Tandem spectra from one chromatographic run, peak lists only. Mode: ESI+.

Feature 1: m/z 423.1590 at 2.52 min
|Product m/z|intensity|
|---:|---:|
|129.9781|33|
|142.0485|29|
|145.0187|35|
|156.0188|38|
|163.0309|57|
|207.0519|46|
|251.0728|32|
|253.0656|30|
|277.0964|31|
|363.1658|126|
|364.1670|56|
|421.1084|31|
|421.1709|881|
|423.1590|999|

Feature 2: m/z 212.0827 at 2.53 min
|Product m/z|intensity|
|---:|---:|
|109.0673|98|
|148.0590|131|
|148.1212|82|
|155.1538|82|
|157.1045|84|
|158.0990|82|
|161.0690|237|
|165.9733|93|
|168.0568|103|
|170.0659|93|
|181.0663|103|
|183.0783|452|
|195.1175|73|
|212.0831|999|

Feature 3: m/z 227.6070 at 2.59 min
|Product m/z|intensity|
|---:|---:|
|126.0451|140|
|139.0555|128|
|143.0030|41|
|145.0176|219|
|161.0663|406|
|163.0287|228|
|181.0386|102|
|183.0784|622|
|189.0465|195|
|198.8851|44|
|205.0916|999|
|207.0545|553|
|208.0601|64|
|225.0661|124|

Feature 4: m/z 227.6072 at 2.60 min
|Product m/z|intensity|
|---:|---:|
|139.0549|57|
|145.0184|228|
|148.0605|81|
|161.0661|609|
|163.0290|281|
|174.0730|128|
|181.0442|63|
|183.0524|50|
|183.0790|541|
|189.0441|200|
|196.0874|88|
|205.0925|999|
|207.0552|506|
|225.0680|74|

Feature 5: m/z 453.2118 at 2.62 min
|Product m/z|intensity|
|---:|---:|
|393.2108|119|
|394.2126|31|
|451.2157|999|
|453.2130|154|

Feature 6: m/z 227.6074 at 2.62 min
|Product m/z|intensity|
|---:|---:|
|126.0467|88|
|139.0522|215|
|145.0176|160|
|161.0649|191|
|163.0286|300|
|174.0758|265|
|181.0399|175|
|183.0775|632|
|189.0444|231|
|205.0641|116|
|205.0936|999|
|206.0924|96|
|207.0533|304|
|208.0606|73|

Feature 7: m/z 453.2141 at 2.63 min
|Product m/z|intensity|
|---:|---:|
|393.2114|116|
|394.2140|25|
|451.2152|999|
|453.2149|89|

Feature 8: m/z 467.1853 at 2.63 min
|Product m/z|intensity|
|---:|---:|
|163.0239|62|
|207.0548|55|
|233.0734|76|
|251.0910|69|
|267.1206|46|
|356.6817|60|
|380.0425|46|
|400.7291|49|
|407.1895|71|
|409.1880|69|
|464.2343|48|
|465.1089|53|
|465.1941|681|
|467.1890|999|

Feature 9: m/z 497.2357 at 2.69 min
|Product m/z|intensity|
|---:|---:|
|172.1414|13|
|315.1299|12|
|319.3459|15|
|327.0463|13|
|380.1622|14|
|477.1188|13|
|495.1771|22|
|495.2422|583|
|497.2380|999|

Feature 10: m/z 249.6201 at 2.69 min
|Product m/z|intensity|
|---:|---:|
|126.0476|53|
|139.0514|92|
|145.0179|100|
|161.0656|272|
|163.0290|122|
|174.0715|80|
|183.0789|381|
|189.0440|202|
|196.0847|73|
|205.0913|234|
|207.0558|435|
|225.0676|87|
|227.1057|999|
|233.0698|215|

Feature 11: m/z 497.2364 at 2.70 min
|Product m/z|intensity|
|---:|---:|
|275.1130|20|
|437.2396|39|
|438.2393|28|
|495.1557|23|
|495.2412|836|
|497.2378|999|

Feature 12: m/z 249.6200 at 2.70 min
|Product m/z|intensity|
|---:|---:|
|139.0528|60|
|145.0191|161|
|161.0668|272|
|163.0297|144|
|174.0750|103|
|183.0782|118|
|189.0437|199|
|196.0885|102|
|205.0935|301|
|207.0551|312|
|218.1007|72|
|225.0662|39|
|227.1054|999|
|233.0717|167|

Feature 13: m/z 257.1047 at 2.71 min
|Product m/z|intensity|
|---:|---:|
|103.0779|75|
|147.0082|75|
|147.0400|478|
|159.0792|72|
|160.0464|198|
|161.0634|114|
|182.0582|152|
|183.0597|89|
|191.0649|70|
|205.0125|133|
|218.1017|117|
|231.0260|75|
|249.0452|77|
|257.1085|999|

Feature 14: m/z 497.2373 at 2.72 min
|Product m/z|intensity|
|---:|---:|
|437.2360|122|
|495.2416|999|
|497.2377|227|

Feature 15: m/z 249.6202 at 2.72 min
|Product m/z|intensity|
|---:|---:|
|139.0531|103|
|145.0183|138|
|161.0656|348|
|163.0287|208|
|174.0744|111|
|181.0444|71|
|183.0804|333|
|189.0460|326|
|196.0871|171|
|205.0924|271|
|207.0558|434|
|225.0638|88|
|227.1058|999|
|233.0711|300|

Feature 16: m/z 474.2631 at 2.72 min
|Product m/z|intensity|
|---:|---:|
|87.0445|24|
|89.0606|384|
|103.0396|34|
|133.0869|377|
|177.1133|193|
|221.1405|55|
|265.1654|31|
|371.2285|27|
|415.2542|30|
|459.2805|999|
|460.2842|140|

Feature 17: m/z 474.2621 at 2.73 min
|Product m/z|intensity|
|---:|---:|
|87.0450|29|
|89.0605|398|
|103.0400|50|
|131.0727|25|
|133.0869|423|
|177.1137|182|
|221.1387|62|
|265.1656|28|
|371.2297|27|
|415.2553|35|
|459.2804|999|
|460.2849|135|

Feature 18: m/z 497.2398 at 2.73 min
|Product m/z|intensity|
|---:|---:|
|437.2375|115|
|438.2383|27|
|495.2418|999|
|497.2404|109|

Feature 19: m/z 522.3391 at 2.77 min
|Product m/z|intensity|
|---:|---:|
|87.0446|32|
|89.0606|409|
|133.0867|428|
|134.0903|28|
|177.1133|215|
|221.1394|76|
|265.1649|45|
|309.1927|29|
|459.2791|28|
|503.3067|999|
|504.3104|223|
|505.3112|51|
|520.3334|937|
|522.3394|53|

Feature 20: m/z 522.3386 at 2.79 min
|Product m/z|intensity|
|---:|---:|
|87.0448|35|
|89.0605|496|
|133.0869|502|
|134.0900|33|
|177.1131|227|
|221.1387|72|
|265.1651|39|
|271.1310|32|
|309.1909|36|
|503.3064|999|
|504.3101|218|
|505.3116|53|
|520.3331|927|
|522.3385|50|

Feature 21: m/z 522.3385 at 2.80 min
|Product m/z|intensity|
|---:|---:|
|87.0447|35|
|89.0605|483|
|133.0869|506|
|134.0904|32|
|177.1133|219|
|221.1391|77|
|265.1652|41|
|309.1905|32|
|459.2799|34|
|503.3069|999|
|504.3098|224|
|505.3130|50|
|520.3328|958|
|522.3388|55|

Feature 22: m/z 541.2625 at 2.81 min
|Product m/z|intensity|
|---:|---:|
|481.2643|146|
|482.2684|31|
|539.2674|999|
|541.2636|320|

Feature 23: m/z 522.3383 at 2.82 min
|Product m/z|intensity|
|---:|---:|
|87.0449|29|
|89.0606|436|
|133.0869|454|
|134.0912|30|
|177.1131|206|
|221.1400|59|
|265.1653|38|
|309.1910|29|
|459.2797|31|
|503.3064|999|
|504.3102|219|
|505.3127|50|
|520.3328|931|
|522.3385|49|

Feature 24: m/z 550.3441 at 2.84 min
|Product m/z|intensity|
|---:|---:|
|89.0603|999|
|103.0408|303|
|133.0869|923|
|175.0970|181|
|177.1131|810|
|221.1370|120|
|265.1694|132|
|327.2010|151|
|383.2251|120|
|503.3047|143|
|531.2650|282|
|547.3367|669|
|548.2937|647|
|550.3397|690|

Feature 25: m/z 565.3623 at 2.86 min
|Product m/z|intensity|
|---:|---:|
|87.0450|37|
|89.0605|434|
|131.0713|23|
|133.0867|463|
|134.0906|30|
|177.1132|206|
|221.1394|67|
|265.1653|41|
|309.1909|32|
|353.2165|28|
|547.3326|999|
|548.3355|266|
|549.3382|59|
|565.3616|416|

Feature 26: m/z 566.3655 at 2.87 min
|Product m/z|intensity|
|---:|---:|
|87.0448|26|
|89.0605|330|
|133.0869|357|
|134.0907|23|
|177.1133|154|
|221.1387|58|
|265.1652|34|
|309.1917|26|
|547.3328|708|
|548.3361|176|
|549.3387|42|
|564.3596|999|
|566.3651|66|

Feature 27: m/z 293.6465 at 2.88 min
|Product m/z|intensity|
|---:|---:|
|145.0182|257|
|161.0649|137|
|163.0288|290|
|183.0790|227|
|189.0454|416|
|205.0920|248|
|207.0549|479|
|218.1015|291|
|227.1072|259|
|233.0716|479|
|249.1195|268|
|251.0815|479|
|271.1321|999|
|277.0950|394|

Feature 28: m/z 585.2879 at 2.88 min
|Product m/z|intensity|
|---:|---:|
|525.2883|28|
|583.2946|869|
|585.2905|999|

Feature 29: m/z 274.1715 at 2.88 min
|Product m/z|intensity|
|---:|---:|
|87.0427|94|
|89.0595|999|
|102.0690|288|
|124.0820|458|
|133.0863|694|
|134.0908|69|
|155.1031|153|
|162.0198|96|
|164.1034|85|
|170.0685|83|
|177.1140|436|
|178.1250|82|
|186.1264|79|
|274.1721|143|

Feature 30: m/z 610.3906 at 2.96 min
|Product m/z|intensity|
|---:|---:|
|87.0448|25|
|89.0605|241|
|133.0870|248|
|177.1133|120|
|221.1393|34|
|265.1645|24|
|591.3586|466|
|592.3618|131|
|593.3627|29|
|608.3854|999|
|610.3912|69|

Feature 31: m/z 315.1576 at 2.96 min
|Product m/z|intensity|
|---:|---:|
|89.0597|66|
|133.0848|55|
|161.0656|26|
|163.0300|24|
|189.0438|33|
|196.0863|24|
|207.0550|60|
|233.0693|36|
|251.0826|63|
|262.1273|25|
|271.1320|25|
|277.0994|43|
|293.1443|108|
|315.1581|999|

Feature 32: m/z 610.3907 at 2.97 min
|Product m/z|intensity|
|---:|---:|
|87.0450|22|
|89.0606|203|
|133.0870|220|
|177.1132|102|
|221.1393|26|
|591.3591|444|
|592.3622|113|
|593.3632|31|
|608.3854|999|
|610.3912|73|

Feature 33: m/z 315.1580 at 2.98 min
|Product m/z|intensity|
|---:|---:|
|89.0601|77|
|133.0882|57|
|144.0801|30|
|163.0274|36|
|166.0911|46|
|177.1137|31|
|189.0450|46|
|196.0869|38|
|207.0560|86|
|233.0679|30|
|251.0804|56|
|277.0955|51|
|293.1453|149|
|315.1585|999|

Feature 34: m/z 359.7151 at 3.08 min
|Product m/z|intensity|
|---:|---:|
|89.0607|999|
|90.0638|94|
|133.0868|742|
|144.0783|324|
|166.0914|384|
|177.1133|283|
|188.1045|365|
|210.1197|142|
|221.1393|105|
|232.1309|139|
|254.1420|102|
|337.1740|91|
|340.7114|139|
|351.2023|295|

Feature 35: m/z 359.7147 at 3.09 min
|Product m/z|intensity|
|---:|---:|
|89.0608|999|
|133.0866|742|
|144.0789|434|
|166.0907|540|
|177.1128|438|
|188.1049|554|
|210.1164|248|
|221.1383|160|
|232.1298|250|
|277.0970|109|
|337.1711|134|
|340.7135|99|
|351.2028|344|
|351.7041|99|

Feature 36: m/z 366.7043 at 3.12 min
|Product m/z|intensity|
|---:|---:|
|87.0431|183|
|88.0459|183|
|89.0589|999|
|103.0389|407|
|133.0864|337|
|144.0883|164|
|166.0992|195|
|177.1182|170|
|210.1187|167|
|215.0953|183|
|225.0850|378|
|232.1350|189|
|261.1351|208|
|319.1900|183|

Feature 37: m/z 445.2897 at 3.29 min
|Product m/z|intensity|
|---:|---:|
|89.0600|994|
|124.0815|112|
|133.0865|999|
|155.1005|127|
|177.1126|429|
|188.1055|160|
|199.1266|168|
|221.1387|356|
|243.1512|167|
|428.2629|555|
|428.7664|217|
|436.7778|283|
|437.2825|156|
|439.2521|143|

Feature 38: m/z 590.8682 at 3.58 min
|Product m/z|intensity|
|---:|---:|
|87.0466|117|
|89.0606|744|
|102.0688|96|
|124.0809|117|
|133.0865|999|
|155.1016|129|
|177.1120|477|
|188.1048|89|
|221.1417|208|
|243.1532|351|
|265.1614|113|
|353.2195|86|
|589.3115|116|
|590.8672|149|

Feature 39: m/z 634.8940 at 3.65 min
|Product m/z|intensity|
|---:|---:|
|87.0418|128|
|89.0605|667|
|102.0688|117|
|133.0866|999|
|146.0947|107|
|155.0994|88|
|177.1133|405|
|199.1265|157|
|221.1389|234|
|243.1532|107|
|265.1574|118|
|510.2234|148|
|633.3472|127|
|634.8931|155|

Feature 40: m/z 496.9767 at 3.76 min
|Product m/z|intensity|
|---:|---:|
|80.0552|108|
|87.0435|200|
|89.0606|787|
|124.0816|213|
|133.0869|999|
|144.0786|211|
|146.0959|134|
|155.1013|152|
|166.0885|131|
|177.1136|573|
|199.1273|261|
|215.1270|171|
|221.1409|253|
|243.1516|120|

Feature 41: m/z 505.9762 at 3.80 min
|Product m/z|intensity|
|---:|---:|
|80.0558|164|
|89.0592|794|
|102.0701|151|
|111.0726|99|
|117.0940|117|
|124.0805|300|
|133.0874|999|
|134.0901|134|
|146.0955|166|
|155.1014|183|
|177.1138|614|
|199.1251|83|
|221.1411|114|
|437.2336|79|

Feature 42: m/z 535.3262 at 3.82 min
|Product m/z|intensity|
|---:|---:|
|80.0561|86|
|87.0457|117|
|89.0605|808|
|124.0826|145|
|133.0863|999|
|144.0789|115|
|146.0941|79|
|155.0996|236|
|168.1071|113|
|177.1143|628|
|199.1262|185|
|221.1388|283|
|265.1661|87|
|533.2566|132|

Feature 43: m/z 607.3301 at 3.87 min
|Product m/z|intensity|
|---:|---:|
|133.0885|50|
|180.1051|71|
|213.1413|46|
|215.1296|79|
|223.1218|44|
|263.1823|40|
|301.1532|54|
|303.1729|81|
|315.1360|44|
|319.1626|59|
|458.2402|41|
|585.3252|42|
|604.3740|55|
|607.3286|999|

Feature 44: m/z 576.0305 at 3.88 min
|Product m/z|intensity|
|---:|---:|
|87.0459|218|
|89.0614|999|
|102.0688|144|
|124.0818|171|
|133.0875|999|
|144.0793|176|
|146.0941|226|
|166.0901|178|
|177.1125|618|
|221.1402|268|
|230.1551|145|
|232.1285|136|
|265.1631|145|
|270.8483|160|

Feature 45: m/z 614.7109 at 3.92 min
|Product m/z|intensity|
|---:|---:|
|80.0540|142|
|87.0431|192|
|89.0614|809|
|102.0675|164|
|124.0826|176|
|133.0866|999|
|144.0783|161|
|166.0909|127|
|177.1124|632|
|188.1051|207|
|221.1404|201|
|243.1558|150|
|265.1628|127|
|276.1577|149|

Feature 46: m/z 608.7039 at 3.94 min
|Product m/z|intensity|
|---:|---:|
|89.0600|791|
|124.0790|221|
|133.0889|999|
|155.0974|227|
|175.0993|144|
|177.1127|726|
|180.1039|396|
|221.1378|448|
|243.1538|157|
|265.1714|221|
|303.1711|192|
|309.2020|144|
|319.1683|273|
|397.2336|170|

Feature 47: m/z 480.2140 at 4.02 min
|Product m/z|intensity|
|---:|---:|
|89.0615|194|
|104.1095|158|
|145.1161|119|
|168.1075|137|
|179.1045|179|
|184.0777|167|
|196.0769|209|
|267.1262|143|
|292.1214|137|
|338.1242|173|
|355.1312|999|
|356.1319|260|
|462.3007|125|
|477.3153|119|

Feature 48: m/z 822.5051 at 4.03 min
|Product m/z|intensity|
|---:|---:|
|89.0591|57|
|133.0861|175|
|215.1292|631|
|216.1362|133|
|219.1263|58|
|259.1570|123|
|303.1821|140|
|329.2026|73|
|347.2151|65|
|392.2410|78|
|435.2610|58|
|819.4259|50|
|820.5038|71|
|822.5031|999|

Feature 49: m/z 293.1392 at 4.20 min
|Product m/z|intensity|
|---:|---:|
|125.0521|104|
|147.1184|77|
|149.1355|80|
|155.1087|74|
|167.0252|134|
|174.1411|87|
|191.0394|114|
|212.2145|84|
|215.0710|90|
|215.1699|87|
|233.1158|121|
|291.2011|117|
|291.2729|174|
|293.1368|999|

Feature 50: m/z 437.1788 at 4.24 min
|Product m/z|intensity|
|---:|---:|
|105.0670|84|
|117.0670|82|
|131.0884|110|
|133.1011|129|
|175.1137|325|
|210.1161|87|
|211.1142|110|
|224.0639|85|
|235.1336|212|
|317.1404|160|
|322.2229|87|
|377.1607|301|
|420.2849|82|
|437.1766|999|

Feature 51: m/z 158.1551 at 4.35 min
|Product m/z|intensity|
|---:|---:|
|98.9754|51|
|102.0917|203|
|125.0043|84|
|128.0646|62|
|131.0882|90|
|158.1577|999|

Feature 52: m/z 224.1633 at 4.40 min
|Product m/z|intensity|
|---:|---:|
|89.0624|223|
|121.1014|118|
|137.9635|118|
|151.1505|149|
|167.1445|149|
|169.0766|143|
|179.9658|236|
|180.1255|168|
|191.1405|161|
|197.9711|118|
|201.9574|149|
|207.0303|99|
|210.0070|304|
|224.1659|999|

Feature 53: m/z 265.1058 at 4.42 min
|Product m/z|intensity|
|---:|---:|
|117.0933|71|
|131.0862|87|
|143.0658|66|
|151.0131|79|
|155.0839|79|
|173.1548|129|
|205.0549|71|
|209.0533|63|
|211.0314|63|
|239.9114|74|
|249.2014|66|
|250.1295|87|
|261.9374|84|
|265.1068|999|

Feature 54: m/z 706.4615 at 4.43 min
|Product m/z|intensity|
|---:|---:|
|89.0576|295|
|133.0848|235|
|143.1092|950|
|265.1671|145|
|327.2020|110|
|508.2712|139|
|538.2744|125|
|643.6216|127|
|675.3450|116|
|689.4282|112|
|690.3477|110|
|704.3477|116|
|704.4670|143|
|706.4559|999|

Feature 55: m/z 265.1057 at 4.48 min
|Product m/z|intensity|
|---:|---:|
|111.9593|70|
|117.0714|72|
|131.0819|59|
|155.1093|72|
|231.1392|59|
|236.2021|66|
|239.9162|64|
|241.1213|104|
|243.1093|53|
|247.1003|74|
|247.2137|66|
|251.9092|53|
|263.1557|68|
|265.1057|999|

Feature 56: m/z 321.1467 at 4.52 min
|Product m/z|intensity|
|---:|---:|
|102.9453|101|
|108.0873|91|
|171.1458|115|
|175.1125|142|
|183.1332|91|
|194.0954|111|
|201.0886|91|
|225.1394|101|
|231.1187|135|
|288.1958|105|
|301.2137|95|
|304.2522|95|
|309.1746|95|
|321.1480|999|

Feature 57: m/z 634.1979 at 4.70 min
|Product m/z|intensity|
|---:|---:|
|145.0647|126|
|163.0782|223|
|292.0908|999|
|293.0952|179|
|294.0848|297|
|424.1436|174|
|452.1443|171|
|454.1563|511|
|455.1624|402|
|456.1626|163|
|470.1659|127|
|472.1527|126|
|616.1942|222|
|617.1914|108|

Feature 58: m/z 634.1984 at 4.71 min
|Product m/z|intensity|
|---:|---:|
|163.0753|193|
|278.0712|154|
|292.0896|999|
|293.0916|130|
|294.0875|467|
|452.1445|248|
|454.1585|549|
|455.1526|133|
|456.1555|294|
|470.1548|354|
|471.1661|167|
|472.1534|168|
|616.1894|152|
|632.1870|299|

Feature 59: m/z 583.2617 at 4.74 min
|Product m/z|intensity|
|---:|---:|
|133.0819|102|
|155.0985|84|
|166.0939|107|
|177.1127|87|
|199.1206|78|
|215.1268|105|
|241.1888|80|
|251.1177|87|
|256.7105|89|
|297.1265|666|
|299.1391|139|
|342.0883|78|
|523.2296|98|
|583.2532|999|

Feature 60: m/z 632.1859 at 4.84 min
|Product m/z|intensity|
|---:|---:|
|278.0735|242|
|292.0918|516|
|294.0788|260|
|406.1338|231|
|408.1481|327|
|424.1476|472|
|425.1540|229|
|452.1384|677|
|453.1520|208|
|454.1455|192|
|470.1505|999|
|471.1550|497|
|472.1486|210|
|632.1878|514|

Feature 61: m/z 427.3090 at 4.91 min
|Product m/z|intensity|
|---:|---:|
|171.1394|999|
|172.1427|130|
|409.2831|144|
|410.2877|40|
|427.3105|28|

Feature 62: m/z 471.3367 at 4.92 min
|Product m/z|intensity|
|---:|---:|
|89.0601|31|
|133.0863|27|
|171.1388|999|
|172.1423|115|
|453.3058|146|
|454.3091|48|
|471.3366|39|

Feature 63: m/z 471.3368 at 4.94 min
|Product m/z|intensity|
|---:|---:|
|89.0606|31|
|133.0862|42|
|171.1391|999|
|172.1418|94|
|453.3078|180|
|454.3112|44|
|471.3356|40|

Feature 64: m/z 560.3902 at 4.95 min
|Product m/z|intensity|
|---:|---:|
|89.0607|41|
|133.0869|63|
|171.1393|999|
|172.1426|110|
|177.1131|32|
|303.2186|21|
|541.3588|270|
|542.3616|69|
|558.3862|541|
|560.3900|31|

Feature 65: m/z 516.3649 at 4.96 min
|Product m/z|intensity|
|---:|---:|
|89.0609|35|
|133.0869|42|
|171.1392|999|
|172.1426|93|
|177.1129|25|
|497.3338|168|
|498.3312|27|
|514.3602|200|

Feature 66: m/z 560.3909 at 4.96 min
|Product m/z|intensity|
|---:|---:|
|89.0604|48|
|133.0865|56|
|171.1391|999|
|172.1426|112|
|177.1138|27|
|541.3588|249|
|542.3610|68|
|543.3642|21|
|558.3846|570|
|560.3901|41|

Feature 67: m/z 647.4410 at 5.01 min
|Product m/z|intensity|
|---:|---:|
|89.0608|55|
|133.0865|74|
|171.1393|999|
|172.1430|106|
|177.1134|26|
|629.4125|98|
|630.4146|45|
|647.4411|167|

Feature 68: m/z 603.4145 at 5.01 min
|Product m/z|intensity|
|---:|---:|
|89.0616|61|
|133.0861|60|
|171.1390|999|
|172.1412|103|
|177.1148|27|
|303.2198|22|
|585.3824|130|
|603.4172|136|

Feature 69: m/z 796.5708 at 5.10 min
|Product m/z|intensity|
|---:|---:|
|325.2538|183|
|353.2462|57|
|371.2587|472|
|372.2618|136|
|373.2721|68|
|389.2693|376|
|390.2731|101|
|391.2837|116|
|406.2953|480|
|407.2970|132|
|408.3083|59|
|411.2509|999|
|412.2538|200|
|413.2654|100|

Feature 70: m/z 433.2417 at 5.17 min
|Product m/z|intensity|
|---:|---:|
|107.0869|48|
|119.0867|999|
|120.0900|171|
|129.0544|65|
|135.0811|450|
|136.0842|35|
|147.0684|53|
|277.0073|51|
|281.1395|160|
|387.1586|47|
|405.1637|88|
|415.2128|438|
|416.2086|105|
|423.1769|77|

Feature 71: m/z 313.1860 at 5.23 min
|Product m/z|intensity|
|---:|---:|
|83.0852|220|
|86.0951|220|
|91.0548|411|
|99.1180|242|
|147.0805|250|
|159.0079|264|
|175.1125|213|
|179.1873|323|
|223.1969|250|
|266.1536|228|
|275.2181|323|
|279.2345|353|
|281.1454|287|
|313.1865|999|

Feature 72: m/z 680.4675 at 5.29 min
|Product m/z|intensity|
|---:|---:|
|89.0629|31|
|140.0721|36|
|177.1126|74|
|317.7147|36|
|321.2429|51|
|335.1671|118|
|336.1682|49|
|415.2851|44|
|515.7530|33|
|612.8596|37|
|613.9605|40|
|627.4448|36|
|653.9498|33|
|680.4633|999|

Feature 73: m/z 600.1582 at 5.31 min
|Product m/z|intensity|
|---:|---:|
|89.0577|270|
|115.0538|265|
|133.0893|196|
|239.2302|175|
|266.0731|348|
|276.0573|268|
|277.0672|155|
|278.0755|312|
|294.0664|327|
|410.1283|785|
|411.1310|235|
|412.1426|282|
|597.2831|518|
|600.1584|999|

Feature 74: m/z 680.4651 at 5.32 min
|Product m/z|intensity|
|---:|---:|
|133.0996|72|
|296.2191|69|
|335.1640|70|
|336.1824|62|
|337.1620|59|
|353.1825|65|
|359.2868|72|
|371.2211|72|
|466.3245|57|
|487.3225|67|
|613.3422|59|
|641.0654|65|
|677.3860|80|
|680.4649|999|

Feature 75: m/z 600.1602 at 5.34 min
|Product m/z|intensity|
|---:|---:|
|215.0900|187|
|266.0768|242|
|277.0726|200|
|278.0760|529|
|292.0949|215|
|294.0661|322|
|392.1250|248|
|394.1367|442|
|410.1312|999|
|412.1252|418|
|438.1280|370|
|456.1327|516|
|597.3196|209|
|600.1581|583|

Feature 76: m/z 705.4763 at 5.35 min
|Product m/z|intensity|
|---:|---:|
|133.1040|70|
|161.1314|51|
|175.1532|48|
|215.1838|83|
|281.1653|48|
|337.2557|60|
|339.2738|61|
|355.2655|190|
|357.2803|999|
|358.2804|270|
|359.2871|64|
|373.2699|169|
|374.2826|52|
|699.3342|45|

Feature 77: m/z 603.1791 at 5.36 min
|Product m/z|intensity|
|---:|---:|
|89.0589|470|
|147.1220|299|
|278.0758|573|
|294.0695|246|
|394.1337|375|
|410.1318|999|
|412.1353|761|
|438.1240|689|
|454.1217|243|
|456.1399|761|
|459.1395|277|
|600.1559|404|
|601.3843|328|
|603.1797|510|

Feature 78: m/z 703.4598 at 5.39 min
|Product m/z|intensity|
|---:|---:|
|121.1036|83|
|145.1019|62|
|235.1756|65|
|241.1978|59|
|319.2426|66|
|337.2516|359|
|338.2567|176|
|355.2641|999|
|356.2657|194|
|357.2790|372|
|358.2856|154|
|373.2742|988|
|374.2781|276|
|405.1647|83|

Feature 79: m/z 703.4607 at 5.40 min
|Product m/z|intensity|
|---:|---:|
|81.0694|85|
|159.1160|82|
|177.1244|96|
|225.1568|98|
|279.2076|93|
|337.2514|275|
|338.2577|127|
|355.2633|932|
|356.2682|295|
|357.1484|92|
|357.2785|297|
|358.2791|108|
|373.2741|999|
|374.2788|236|

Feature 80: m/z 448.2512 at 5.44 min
|Product m/z|intensity|
|---:|---:|
|132.0114|97|
|192.0338|97|
|311.0622|66|
|365.1391|93|
|388.2289|80|
|401.1674|82|
|402.2502|63|
|419.1698|317|
|420.1904|72|
|421.1838|66|
|437.1911|233|
|442.1911|88|
|444.1543|113|
|448.2526|999|

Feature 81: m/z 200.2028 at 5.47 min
|Product m/z|intensity|
|---:|---:|
|130.0221|81|
|141.0503|68|
|166.1648|47|
|170.0710|54|
|173.0089|59|
|198.1289|41|
|200.2019|999|

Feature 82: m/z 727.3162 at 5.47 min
|Product m/z|intensity|
|---:|---:|
|132.0909|138|
|133.0868|154|
|147.1196|236|
|197.1341|136|
|225.1654|333|
|397.2642|154|
|487.2294|128|
|607.2776|190|
|667.2863|190|
|668.2886|128|
|685.2818|169|
|703.3139|136|
|725.3298|743|
|727.3129|999|

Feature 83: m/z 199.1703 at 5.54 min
|Product m/z|intensity|
|---:|---:|
|95.0868|60|
|102.0943|92|
|110.9684|68|
|120.9592|111|
|141.0239|60|
|152.1548|60|
|165.0856|84|
|178.9986|65|
|181.1232|60|
|184.0852|84|
|189.0612|49|
|199.1683|999|

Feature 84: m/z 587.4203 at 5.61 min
|Product m/z|intensity|
|---:|---:|
|89.0608|47|
|133.0876|47|
|199.1704|999|
|200.1745|99|
|569.3919|137|
|570.3916|30|
|587.4208|99|

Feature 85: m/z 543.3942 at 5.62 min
|Product m/z|intensity|
|---:|---:|
|89.0603|40|
|133.0874|31|
|199.1706|999|
|200.1746|110|
|525.3630|146|
|526.3675|47|
|543.3934|67|

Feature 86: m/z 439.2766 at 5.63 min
|Product m/z|intensity|
|---:|---:|
|89.0606|64|
|133.0866|95|
|177.1122|38|
|197.1487|22|
|199.1708|999|
|200.1716|107|
|210.1166|31|
|319.1869|36|
|352.2462|48|
|378.2319|22|
|379.2084|23|
|437.2502|39|
|437.3198|23|
|439.2775|709|

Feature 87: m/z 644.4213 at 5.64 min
|Product m/z|intensity|
|---:|---:|
|89.0588|58|
|103.0398|113|
|133.0884|48|
|157.1053|45|
|159.1126|40|
|177.1180|43|
|199.1711|999|
|200.1729|87|
|221.1468|57|
|227.2101|47|
|347.2214|58|
|473.2626|42|
|627.4044|74|
|644.4171|599|

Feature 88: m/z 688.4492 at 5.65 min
|Product m/z|intensity|
|---:|---:|
|87.0452|49|
|103.0433|77|
|133.0852|101|
|199.1709|999|
|200.1714|144|
|279.1433|55|
|345.2181|73|
|349.2382|44|
|363.1917|68|
|564.3348|45|
|635.3787|44|
|671.4154|48|
|685.3516|46|
|688.4440|542|

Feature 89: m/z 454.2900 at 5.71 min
|Product m/z|intensity|
|---:|---:|
|99.1177|78|
|144.0187|50|
|149.0988|46|
|199.1709|191|
|207.1796|43|
|211.1059|47|
|282.2853|62|
|313.2749|999|
|314.2792|278|
|339.1421|57|
|429.6681|46|
|451.2336|55|
|452.2617|64|
|454.2917|119|

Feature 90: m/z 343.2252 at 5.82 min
|Product m/z|intensity|
|---:|---:|
|83.0911|44|
|87.0458|32|
|121.1030|31|
|122.1031|40|
|145.1060|51|
|185.0271|35|
|189.1691|47|
|225.0901|31|
|258.1499|40|
|259.1174|39|
|281.2394|53|
|324.1633|35|
|341.2115|111|
|343.2234|999|

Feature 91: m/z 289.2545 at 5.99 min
|Product m/z|intensity|
|---:|---:|
|81.0704|366|
|95.0870|238|
|109.1030|277|
|121.1012|291|
|123.1183|391|
|135.1182|326|
|149.1316|315|
|153.1293|165|
|161.1368|293|
|175.1501|415|
|231.2132|167|
|271.2425|570|
|272.2478|295|
|289.2520|999|

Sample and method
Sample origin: Homo sapiens
Acquired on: maXis
Study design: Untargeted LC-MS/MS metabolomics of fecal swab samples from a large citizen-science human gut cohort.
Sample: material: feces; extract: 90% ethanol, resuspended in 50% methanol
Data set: AmericanGut3K dataset
Repository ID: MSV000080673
